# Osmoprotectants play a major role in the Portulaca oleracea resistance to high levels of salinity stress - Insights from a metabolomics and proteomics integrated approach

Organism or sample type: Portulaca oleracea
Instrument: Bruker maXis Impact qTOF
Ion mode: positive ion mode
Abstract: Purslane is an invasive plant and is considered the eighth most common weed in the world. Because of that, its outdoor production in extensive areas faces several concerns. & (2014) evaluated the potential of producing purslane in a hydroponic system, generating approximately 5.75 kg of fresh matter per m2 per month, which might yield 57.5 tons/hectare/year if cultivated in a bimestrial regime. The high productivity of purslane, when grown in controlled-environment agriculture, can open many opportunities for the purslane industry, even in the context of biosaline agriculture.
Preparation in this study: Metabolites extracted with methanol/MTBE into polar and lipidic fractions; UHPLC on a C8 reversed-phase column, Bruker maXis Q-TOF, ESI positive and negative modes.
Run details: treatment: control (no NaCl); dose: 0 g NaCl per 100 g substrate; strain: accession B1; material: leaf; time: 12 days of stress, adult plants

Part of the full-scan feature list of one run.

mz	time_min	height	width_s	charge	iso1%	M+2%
227.0	0.07	7.1e5	1	-	-	-
441.3	0.07	7.8e3	2	1	28	26
550.6	0.07	7.7e3	2	1	44	-
908.8	0.07	3.4e3	4	-	-	-
217.0	0.07	3.2e3	1	-	-	-
301.1	0.08	5.1e4	2	1	17	-
199.1	0.08	1.7e4	4	-	-	-
368.4	0.08	1.4e4	2	1	32	-
284.3	0.08	9.6e3	2	1	22	-
315.2	0.08	6.6e3	2	-	-	-
689.2	0.08	6.1e3	2	1	65	-
522.6	0.08	5.9e3	2	1	43	-
271.2	0.08	4.4e3	2	-	-	-
261.1	0.08	3.6e3	2	-	-	-
325.2	0.08	3.5e3	2	-	-	-
339.3	0.08	3.3e3	2	-	-	-
413.3	0.09	2.9e4	2	1	23	5
469.3	0.09	1.5e4	2	1	32	-
329.2	0.09	1.0e4	2	1	21	-
873.3	0.09	9.5e3	3	-	-	-
353.3	0.09	6.6e3	2	-	-	-
360.3	0.09	6.5e3	2	1	25	-
737.3	0.09	4.9e3	2	-	-	-
217.1	0.09	4.5e3	2	-	-	-
340.4	0.09	3.3e3	2	-	-	-
430.9	0.09	2.7e5	4	1	6	2
702.9	0.09	1.0e5	3	1	11	5
634.9	0.09	8.2e4	3	-	-	-
178.1	0.09	4.1e3	2	-	-	-
227.0	0.10	8.7e5	2	1	3	1
362.9	0.10	2.6e5	3	1	5	2
91.0	0.10	1.3e5	3	1	1	-
159.0	0.10	1.2e5	3	-	-	-
498.9	0.10	9.8e4	3	1	8	3
770.9	0.10	8.5e4	4	1	13	-
838.8	0.10	8.3e4	3	1	14	-
974.8	0.10	4.6e4	3	1	18	-
294.9	0.10	4.5e4	3	1	5	4
872.8	0.10	3.3e4	3	1	15	-
736.9	0.10	2.2e4	3	1	12	-
566.9	0.10	1.1e5	3	1	10	4
906.8	0.10	5.9e4	3	1	15	-
804.8	0.10	3.1e4	3	1	14	8
940.8	0.10	2.7e4	3	1	19	8
997.5	0.10	9.9e3	3	-	-	-
941.3	0.10	9.9e3	3	-	-	-
839.3	0.10	9.6e3	3	1	13	-
907.3	0.10	9.3e3	3	-	-	-
952.1	0.10	9.3e3	3	-	-	-
975.3	0.10	9.2e3	3	1	17	-
805.3	0.10	7.6e3	3	-	-	-
929.5	0.10	6.6e3	3	-	-	-
952.5	0.10	5.5e3	3	-	-	-
242.9	0.10	5.4e3	3	-	-	-
975.1	0.10	5.0e3	3	1	30	-
997.8	0.10	4.9e3	3	-	-	-
668.9	0.10	4.3e3	3	-	-	-
884.2	0.10	4.3e3	3	-	-	-
929.8	0.10	3.7e3	3	-	-	-
771.4	0.11	7.7e3	3	-	-	-
635.9	0.11	7.5e3	4	1	48	-
998.1	0.11	3.1e3	3	-	-	-
81.0	0.11	1.5e4	4	-	-	-
140.1	0.11	7.7e3	5	-	-	-
840.8	0.11	4.4e3	4	-	-	-
157.1	0.12	2.9e4	4	1	8	-
271.0	0.12	3.5e3	4	-	-	-
84.1	0.16	4.0e3	3	-	-	-
121.1	0.19	5.4e3	36	-	-	-
118.1	0.46	6.2e3	35	-	-	-
224.1	0.47	6.8e3	37	-	-	-
142.0	0.70	3.7e3	4	-	-	-
185.1	0.72	2.3e4	1	-	-	-
190.1	0.72	3.9e3	3	-	-	-
241.0	0.73	9.4e3	1	-	-	-
148.1	0.73	1.7e4	1	-	-	-
83.0	0.73	4.7e3	1	-	-	-
299.0	0.74	6.7e3	2	-	-	-
98.0	0.74	6.6e3	3	-	-	-
109.1	0.75	6.5e3	6	-	-	-
259.0	0.76	1.2e5	2	-	-	-
241.0	0.76	4.2e4	2	-	-	-
149.0	0.76	2.3e4	5	1	8	-
186.1	0.76	1.9e4	2	-	-	-
165.0	0.76	1.1e4	7	-	-	-
100.6	0.76	1.1e4	6	-	-	-
82.0	0.76	9.9e3	5	-	-	-
97.5	0.76	9.4e3	6	-	-	-
171.1	0.76	6.7e3	5	-	-	-
412.9	0.76	5.5e3	3	1	42	28
527.9	0.76	5.2e3	3	-	-	-
270.9	0.76	3.4e3	4	-	-	-
129.0	0.76	7.4e4	5	-	-	-
99.6	0.76	5.7e4	5	-	-	-
110.0	0.76	3.4e4	5	-	-	-
89.5	0.76	8.7e3	6	-	-	-
333.0	0.76	6.9e3	4	-	-	-
430.9	0.76	5.9e3	4	1	39	28
515.9	0.76	5.1e3	4	-	-	-
175.1	0.76	4.6e3	3	-	-	-
306.0	0.76	4.4e3	4	-	-	-
373.0	0.76	4.2e3	4	-	-	-
84.0	0.76	3.8e3	4	-	-	-
468.9	0.76	3.7e3	3	1	43	-
555.9	0.76	3.5e3	4	1	53	-
334.0	0.76	3.3e3	4	-	-	-
555.4	0.76	3.1e3	3	-	-	-
145.0	0.77	4.4e5	5	1	14	13
261.0	0.77	1.1e5	4	-	-	-
79.5	0.77	8.7e4	5	-	-	-
189.1	0.77	7.4e4	4	1	18	15
165.1	0.77	5.3e4	5	1	15	16
91.0	0.77	5.0e4	5	-	-	-
87.0	0.77	4.8e4	5	1	14	14
97.0	0.77	4.8e4	4	-	-	-
262.0	0.77	3.3e4	4	-	-	-
80.0	0.77	3.0e4	6	-	-	-
640.9	0.77	2.4e4	3	1	65	-
638.9	0.77	2.0e4	3	-	-	-
183.0	0.77	1.6e4	4	-	-	-
100.1	0.77	1.5e4	6	-	-	-
402.9	0.77	1.4e4	4	-	-	-
401.9	0.77	1.3e4	3	-	-	-
287.0	0.77	1.3e4	4	-	-	-
131.0	0.77	1.2e4	4	-	-	-
108.6	0.77	1.2e4	6	1	14	-
642.9	0.77	1.2e4	3	1	50	27
79.0	0.77	1.1e4	5	-	-	-
299.0	0.77	1.0e4	3	-	-	-
524.9	0.77	9.6e3	4	-	-	-
244.0	0.77	9.5e3	4	-	-	-
428.9	0.77	9.0e3	3	-	-	-
526.9	0.77	8.4e3	4	-	-	-
443.0	0.77	8.4e3	4	-	-	-
410.9	0.77	8.4e3	3	-	-	-
92.0	0.77	8.0e3	6	-	-	-
98.0	0.77	7.6e3	4	-	-	-
268.9	0.77	7.4e3	4	-	-	-
403.9	0.77	7.2e3	3	-	-	-
135.1	0.77	7.1e3	6	-	-	-
514.9	0.77	6.2e3	4	-	-	-
516.9	0.77	5.7e3	4	1	49	-
582.9	0.77	5.5e3	3	-	-	-
315.0	0.77	5.5e3	3	-	-	-
411.9	0.77	5.3e3	3	-	-	-
448.9	0.77	5.0e3	4	-	-	-
429.9	0.77	4.8e3	4	-	-	-
583.4	0.77	4.6e3	3	-	-	-
307.0	0.77	4.6e3	4	-	-	-
300.0	0.77	4.5e3	3	-	-	-
159.0	0.77	4.4e3	5	-	-	-
335.0	0.77	4.4e3	3	-	-	-
584.4	0.77	4.1e3	3	1	53	-
447.9	0.77	4.0e3	4	-	-	-
101.0	0.77	4.0e3	5	-	-	-
382.9	0.77	4.0e3	3	-	-	-
269.9	0.77	3.7e3	4	-	-	-
584.9	0.77	3.5e3	3	1	44	-
83.5	0.77	3.3e3	6	-	-	-
612.9	0.77	3.2e3	3	1	53	-
187.1	0.77	1.5e5	4	1	20	14
185.1	0.77	9.5e4	5	-	-	-
219.0	0.77	4.1e4	4	1	26	-
241.0	0.77	3.9e4	2	-	-	-
170.1	0.77	3.5e4	5	-	-	-
108.1	0.77	3.3e4	5	-	-	-
263.0	0.77	3.0e4	4	1	21	10
201.0	0.77	3.0e4	4	-	-	-
243.0	0.77	2.7e4	4	1	17	-
203.1	0.77	2.2e4	4	1	22	-
117.0	0.77	2.2e4	5	-	-	-
400.9	0.77	2.1e4	4	-	-	-
242.0	0.77	1.8e4	4	-	-	-
639.9	0.77	1.8e4	3	-	-	-
82.5	0.77	1.7e4	6	-	-	-
99.0	0.77	1.6e4	4	-	-	-
168.1	0.77	1.6e4	5	1	21	-
221.0	0.77	1.3e4	4	1	16	-
91.5	0.77	1.2e4	6	1	14	-
301.1	0.77	1.1e4	4	-	-	-
441.0	0.77	1.1e4	4	-	-	-
203.0	0.77	8.5e3	4	1	23	-
442.0	0.77	8.0e3	3	-	-	-
202.0	0.77	8.0e3	4	-	-	-
305.0	0.77	7.6e3	4	-	-	-
525.9	0.77	7.6e3	4	-	-	-
303.1	0.77	7.4e3	4	1	34	-
446.9	0.77	6.7e3	4	-	-	-
97.0	0.77	6.4e3	3	-	-	-
172.1	0.77	5.9e3	4	-	-	-
288.0	0.77	5.8e3	4	1	27	-
112.0	0.77	4.9e3	5	-	-	-
583.9	0.77	4.7e3	4	-	-	-
445.0	0.77	4.6e3	3	-	-	-
184.0	0.77	4.6e3	4	-	-	-
106.0	0.77	4.1e3	6	-	-	-
119.0	0.77	4.1e3	3	-	-	-
404.9	0.77	4.0e3	4	-	-	-
141.0	0.77	3.7e3	5	-	-	-
290.0	0.77	3.5e3	4	-	-	-
